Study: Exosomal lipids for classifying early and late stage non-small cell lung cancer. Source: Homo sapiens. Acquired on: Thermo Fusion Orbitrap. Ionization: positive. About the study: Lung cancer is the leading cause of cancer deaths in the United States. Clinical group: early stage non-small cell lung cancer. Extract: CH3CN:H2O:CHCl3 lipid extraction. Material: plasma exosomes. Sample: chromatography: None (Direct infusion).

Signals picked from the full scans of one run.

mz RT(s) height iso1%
336.326 274 6.5e5 22
228.269 274 6.5e5 19
520.333 274 6.1e5 22
813.620 274 6.1e5 20
282.279 274 6.1e5 -
316.212 274 5.9e5 -
694.496 274 5.1e5 50
268.263 274 4.8e5 -
722.681 274 4.7e5 51
775.595 274 4.3e5 46
792.605 274 4.2e5 51
734.570 274 4.1e5 -
986.926 274 4.0e5 63
459.416 274 3.9e5 33
327.201 274 3.8e5 -
300.326 274 3.8e5 -
564.359 274 3.8e5 30
256.263 274 3.7e5 -
340.357 274 3.5e5 -
804.551 274 3.5e5 47
1000.788 274 3.4e5 69
217.159 274 3.4e5 -
634.453 274 3.4e5 36
331.224 274 3.3e5 -
548.504 274 3.1e5 36
870.755 274 3.1e5 62
722.505 274 3.0e5 -
186.222 274 3.0e5 -
546.400 274 2.9e5 -
277.180 274 2.9e5 -
417.369 274 2.8e5 -
241.143 274 2.7e5 -
269.138 274 2.6e5 -
832.583 274 2.5e5 -
692.480 274 2.5e5 -
768.590 274 2.5e5 52
371.228 274 2.5e5 -
820.739 274 2.3e5 -
267.159 274 2.3e5 -
209.154 274 2.3e5 -
608.385 274 2.2e5 -
161.096 274 2.2e5 -
516.302 274 2.1e5 -
419.316 274 2.1e5 -
205.159 274 2.1e5 -
560.328 274 2.1e5 -
766.531 274 2.0e5 48
236.177 274 2.0e5 -
221.117 274 2.0e5 -
332.316 274 2.0e5 -
388.342 274 1.9e5 -
312.326 274 1.9e5 -
844.739 274 1.8e5 53
203.143 274 1.8e5 -
668.655 274 1.8e5 -
578.514 274 1.8e5 -
810.557 274 1.7e5 -
386.326 274 1.7e5 -
823.758 274 1.6e5 -
256.300 274 1.6e5 -
710.702 274 1.6e5 -
220.182 274 1.6e5 -
303.193 274 1.6e5 -
608.473 274 1.5e5 -
648.380 274 1.5e5 -
271.274 274 1.5e5 -
724.718 274 1.5e5 -
341.232 274 1.5e5 -
848.539 274 1.4e5 -
280.263 274 1.4e5 -
551.381 274 1.4e5 -
551.632 274 1.3e5 -
640.624 274 1.3e5 -
300.290 274 1.3e5 -
326.269 274 1.3e5 -
1329.065 274 1.3e5 -
354.300 274 1.3e5 -
888.801 274 1.3e5 -
312.253 274 1.3e5 -
678.619 274 1.2e5 -
370.295 274 1.2e5 -
301.205 274 1.2e5 -
237.185 274 1.2e5 -
328.357 274 1.2e5 -
225.148 274 1.1e5 -
383.400 274 1.1e5 -
200.201 274 1.1e5 -
428.249 274 1.1e5 -
581.598 274 1.1e5 -
828.551 274 1.1e5 -
773.588 274 1.0e5 -
214.180 274 9.9e4 -
230.248 274 9.6e4 -
485.290 274 8.6e4 -
219.174 280 7.9e6 16
193.122 280 4.5e6 12
202.078 280 3.6e6 -
221.154 280 3.1e6 11
235.169 280 2.7e6 14
279.232 280 2.0e6 17
249.185 280 8.8e5 14
209.117 280 8.6e5 -
255.159 280 7.3e5 -
179.107 280 6.2e5 -
283.190 280 5.7e5 -
277.216 280 5.7e5 -
529.462 280 5.7e5 37
203.086 280 4.4e5 -
271.154 280 3.7e5 -
239.128 280 3.7e5 -
225.112 280 3.6e5 -
299.185 280 3.3e5 -
223.133 280 3.1e5 -
251.201 280 3.1e5 -
313.201 280 2.6e5 -
251.164 280 2.6e5 -
384.311 280 2.5e5 -
237.148 280 2.4e5 -
285.170 280 2.3e5 -
253.180 280 2.3e5 -
265.180 280 2.3e5 -
267.195 280 2.2e5 -
342.264 280 2.2e5 -
207.174 280 2.2e5 -
180.138 280 2.1e5 -
191.107 280 2.0e5 -
269.175 280 2.0e5 -
311.222 280 1.9e5 -
328.248 280 1.9e5 -
340.285 280 1.7e5 -
295.190 280 1.6e5 -
281.211 280 1.5e5 -
382.332 280 1.5e5 -
309.206 280 1.5e5 -
297.170 280 1.5e5 -
652.500 280 1.5e5 -
253.143 280 1.4e5 -
275.162 280 1.4e5 -
223.169 280 1.2e5 -
473.399 280 1.2e5 -
263.201 280 1.2e5 -
430.244 280 1.2e5 -
281.175 280 1.0e5 -
195.138 280 1.0e5 -
189.070 296 4.1e3 -
202.076 296 2.4e3 -
205.101 296 1.3e3 -
202.076 302 2.6e3 -
1214.132 302 1.1e3 -
345.302 302 5.9e2 -
202.046 302 4.1e2 -
459.723 302 3.7e2 -
173.449 308 1.8e3 -
218.073 308 6.5e2 -
202.087 308 2.2e2 -
203.081 314 1.1e5 -
203.085 314 7.0e4 -
202.074 314 1.3e3 -
1213.968 314 1.1e3 -
202.073 314 8.6e2 -
1214.056 320 1.5e3 -
205.092 320 1.1e3 -
345.350 320 5.6e2 -
959.303 320 4.0e2 -
201.070 326 1.9e3 -
1213.806 326 1.1e3 -
190.073 326 7.3e2 -
202.072 326 5.2e2 -
959.168 326 3.9e2 -
459.720 326 3.6e2 -
959.067 326 3.5e2 -
1170.513 326 3.4e2 -
201.971 326 2.7e2 -
191.086 326 2.6e2 -
202.078 331 6.2e5 -
192.093 331 9.9e2 -
202.073 337 9.3e2 -
173.449 343 2.4e3 -
1213.477 349 1.4e3 -
1213.489 349 1.3e3 -
214.065 349 1.2e3 -
190.065 349 9.8e2 -
206.109 349 9.3e2 -
1213.498 349 8.3e2 -
201.065 349 5.6e2 -
219.080 349 5.6e2 -
202.047 349 5.4e2 -
345.165 349 5.2e2 -
345.167 349 4.9e2 -
202.109 349 4.0e2 -
641.845 349 3.6e2 -
1584.954 355 3.6e2 -
187.116 355 2.8e2 -
958.914 355 2.7e2 -
201.070 361 2.5e3 -
1213.630 361 8.1e2 -
1213.620 361 7.5e2 -
205.088 361 6.5e2 -
345.212 361 3.4e2 -
202.068 361 2.9e2 -
958.920 361 2.7e2 -
204.093 367 8.2e3 17
1213.440 367 1.4e3 -
1213.453 367 9.4e2 -
1213.509 367 9.0e2 -
1213.521 367 8.0e2 -
345.172 367 4.4e2 -
216.076 367 4.3e2 -
958.796 367 3.6e2 -
958.814 367 3.2e2 -
202.078 373 6.1e5 -
200.062 373 1.9e3 -
776.730 373 3.0e2 -
202.080 378 1.3e3 -
202.075 378 1.2e3 -
202.082 378 8.2e2 -
201.968 378 5.3e2 -
202.086 378 2.4e2 -
202.080 390 2.7e3 -
202.076 396 4.1e3 -
201.640 402 5.0e2 -
202.065 402 2.3e2 -
202.079 408 3.2e3 -
590.426 425 1.2e6 35
634.453 425 1.2e6 34
546.400 425 1.2e6 27
678.479 425 1.1e6 37
722.505 425 1.1e6 35
502.374 425 1.0e6 26
353.136 425 8.9e5 17
458.348 425 6.4e5 33
766.531 425 5.8e5 46
419.316 425 4.7e5 22
371.146 425 4.0e5 -
810.557 425 3.9e5 34
902.815 425 3.9e5 -
427.378 425 3.4e5 27
384.217 425 3.0e5 -
444.405 425 2.8e5 -
414.321 425 2.0e5 -
638.520 425 2.0e5 -
393.201 425 2.0e5 -
854.584 425 1.8e5 46
485.204 425 1.7e5 -
399.251 425 1.7e5 -
594.494 425 1.5e5 -
457.219 425 1.4e5 -
598.314 425 1.3e5 -
546.831 425 1.2e5 -
682.547 425 1.2e5 -
441.298 425 1.1e5 -
513.593 425 1.1e5 -
614.819 425 1.1e5 -
480.249 425 1.1e5 -
550.468 425 1.0e5 -
436.309 425 1.0e5 -
468.390 425 9.7e4 -
726.573 425 9.6e4 -
512.416 425 9.3e4 -
458.322 425 9.2e4 -
433.331 425 8.4e4 -
874.786 430 1.8e6 -
789.619 430 2.8e5 -
815.699 430 1.2e5 -
823.758 430 1.0e5 -
371.316 430 1.0e5 -
546.362 430 9.9e4 -
372.105 430 6.7e4 -
900.801 436 5.4e5 -
229.199 436 9.6e4 -
425.446 436 8.6e4 -
903.741 436 8.1e4 -
907.773 436 7.9e4 -
850.777 441 1.2e5 -
874.786 452 2.1e6 -
810.601 452 1.7e6 -
761.588 452 1.5e6 -
850.786 452 3.7e5 -
685.415 452 1.6e5 -
649.466 452 1.5e5 -
524.599 452 1.1e5 -
415.211 452 9.7e4 -
779.593 452 8.4e4 -
989.945 452 8.1e4 -
801.684 452 7.9e4 -
641.596 452 7.5e4 -
200.201 452 7.4e4 -
799.669 452 6.9e4 -
854.729 452 6.9e4 -
282.191 452 6.9e4 -
833.587 452 6.8e4 -
368.389 452 6.5e4 -
610.577 452 6.3e4 -
173.449 457 1.7e5 -
815.698 457 1.1e5 -
693.454 457 9.2e4 -
1315.203 457 8.7e4 -
988.934 457 7.5e4 -
695.499 457 7.5e4 -
782.558 457 7.2e4 -
766.765 457 6.2e4 -
280.097 463 9.9e4 -
490.869 463 9.7e4 -
546.612 463 9.0e4 -
535.355 463 8.8e4 -
699.665 463 6.5e4 -
513.342 468 1.1e5 -
591.061 468 9.7e4 -
830.567 468 7.7e4 -
1022.770 468 7.5e4 -
694.832 468 7.3e4 -
925.805 468 6.8e4 -
888.801 468 5.7e4 -
338.339 473 1.2e5 -
557.619 473 9.3e4 -
786.656 473 9.1e4 -
897.731 473 9.1e4 -
369.199 473 6.8e4 -
698.681 473 6.5e4 -
532.025 473 6.4e4 -
845.742 473 6.3e4 -
465.218 479 1.0e5 -
328.357 479 7.8e4 -
546.363 484 8.9e4 -
1010.923 484 8.5e4 -
640.833 490 1.5e5 -
352.898 490 1.3e5 -
431.917 490 7.7e4 -
583.879 495 9.6e4 -
447.904 500 6.8e4 -
642.603 500 6.4e4 -
436.870 506 1.1e5 -
499.905 506 1.1e5 -
472.902 506 1.0e5 -
651.866 506 8.9e4 -
560.872 506 8.8e4 -
828.810 506 8.2e4 -
906.760 506 7.5e4 -
645.579 506 7.2e4 -
709.136 506 7.1e4 -
669.180 506 6.7e4 -
397.230 506 6.3e4 -
356.069 506 6.1e4 -
676.864 511 7.4e4 -
900.801 516 6.0e5 -
572.525 516 9.1e4 -
296.295 516 7.7e4 -
701.642 516 7.4e4 -
610.577 516 7.4e4 -
705.582 522 8.1e4 -
546.612 522 8.0e4 -
200.201 522 6.9e4 -
854.729 522 6.2e4 -
815.700 527 1.1e5 -
708.820 527 9.2e4 -
576.385 527 7.3e4 -
834.754 527 7.0e4 -
761.588 533 1.4e6 -
821.742 533 1.1e5 -
739.650 533 7.4e4 -
467.301 533 6.5e4 -
643.611 533 6.1e4 -
282.191 538 7.8e4 -
906.826 543 1.3e5 -
546.363 549 9.8e4 -
225.112 549 7.6e4 -
568.625 549 7.6e4 -
896.719 559 7.3e4 91
815.700 570 1.2e5 -
851.710 570 8.4e4 -
789.619 576 2.5e5 -
576.385 586 9.5e4 -
900.801 592 5.5e5 -
301.329 592 7.0e4 -
557.368 597 9.1e4 -
834.754 597 7.4e4 -
641.596 597 6.4e4 -
338.342 603 2.4e7 -
761.588 603 1.4e6 -
430.265 603 8.2e4 -
907.772 603 7.9e4 -
